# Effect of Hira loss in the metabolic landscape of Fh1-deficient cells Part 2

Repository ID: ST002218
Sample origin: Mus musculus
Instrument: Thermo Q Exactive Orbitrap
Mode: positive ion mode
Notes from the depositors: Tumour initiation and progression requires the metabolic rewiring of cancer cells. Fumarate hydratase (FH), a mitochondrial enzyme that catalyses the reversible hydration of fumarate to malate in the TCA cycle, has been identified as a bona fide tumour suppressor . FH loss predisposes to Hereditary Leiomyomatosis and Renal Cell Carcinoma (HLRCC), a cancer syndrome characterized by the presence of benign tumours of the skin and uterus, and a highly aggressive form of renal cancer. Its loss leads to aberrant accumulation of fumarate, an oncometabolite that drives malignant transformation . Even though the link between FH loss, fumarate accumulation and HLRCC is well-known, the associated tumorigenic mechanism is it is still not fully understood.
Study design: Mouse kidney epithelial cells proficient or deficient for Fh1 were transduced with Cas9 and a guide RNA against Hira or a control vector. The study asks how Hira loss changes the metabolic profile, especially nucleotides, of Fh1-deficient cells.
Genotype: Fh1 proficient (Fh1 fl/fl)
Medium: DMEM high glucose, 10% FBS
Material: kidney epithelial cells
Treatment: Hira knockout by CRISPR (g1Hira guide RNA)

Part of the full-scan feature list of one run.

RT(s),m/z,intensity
490,147.065,3.6e5
490,212.112,2.7e5
490,212.075,2.6e5
490,200.113,1.6e5
490,177.087,1.4e5
490,198.112,1.1e5
490,159.076,9.7e4
490,161.092,9.5e4
491,364.117,4.0e5
491,347.170,2.8e5
491,292.035,2.6e5
491,246.095,1.8e5
491,280.165,1.2e5
491,243.109,1.2e5
491,242.158,1.2e5
491,259.154,9.3e4
492,333.169,6.6e5
492,313.175,4.0e5
492,343.234,1.9e5
492,156.102,1.5e5
493,298.097,3.2e5
493,261.144,1.3e5
493,474.115,1.0e5
495,124.087,5.5e5
495,416.156,4.1e5
495,401.195,3.8e5
495,212.065,2.6e5
495,270.148,2.0e5
495,503.123,1.7e5
495,305.159,1.2e5
495,212.132,1.1e5
495,250.988,1.0e5
495,327.158,9.3e4
496,118.086,6.5e5
496,276.196,4.7e5
496,322.154,1.2e5
496,198.185,1.1e5
497,117.066,7.0e5
497,198.089,3.1e5
497,212.078,2.2e5
497,139.050,1.4e5
497,150.058,1.1e5
497,287.149,9.4e4
498,147.022,3.1e5
498,318.155,1.1e5
500,403.232,9.6e5
500,98.984,6.7e5
500,88.076,5.8e5
500,383.217,4.5e5
500,257.149,3.9e5
500,342.202,3.9e5
500,134.081,1.6e5
501,122.081,9.4e5
501,400.244,6.6e5
501,112.076,1.3e5
501,212.062,1.3e5
502,131.081,5.3e5
502,111.066,3.6e5
502,230.113,2.1e5
502,212.123,1.4e5
502,327.141,1.1e5
503,148.097,7.0e5
503,212.179,2.2e5
503,149.027,1.8e5
503,177.112,1.0e5
505,151.054,8.4e5
505,99.055,1.9e5
505,377.141,1.9e5
505,101.071,1.7e5
505,129.102,1.2e5
505,212.132,1.2e5
506,123.055,2.8e5
506,188.035,2.3e5
507,114.091,1.1e6
507,197.089,5.7e5
507,130.086,3.0e5
507,386.195,1.6e5
508,212.112,1.8e5
508,212.013,1.7e5
508,249.108,1.4e5
511,88.076,6.2e5
511,98.984,5.9e5
511,509.184,9.5e4
512,100.039,2.3e5
512,274.187,1.6e5
512,163.071,1.2e5
512,277.199,1.0e5
512,118.063,9.3e4
514,204.087,3.8e5
514,217.107,2.5e5
514,76.039,1.0e5
515,328.153,1.8e5
515,226.107,1.2e5
515,212.075,1.2e5
516,98.984,5.9e5
516,86.060,5.2e5
516,132.065,4.2e5
516,220.182,1.1e5
519,256.165,1.8e5
519,405.172,1.5e5
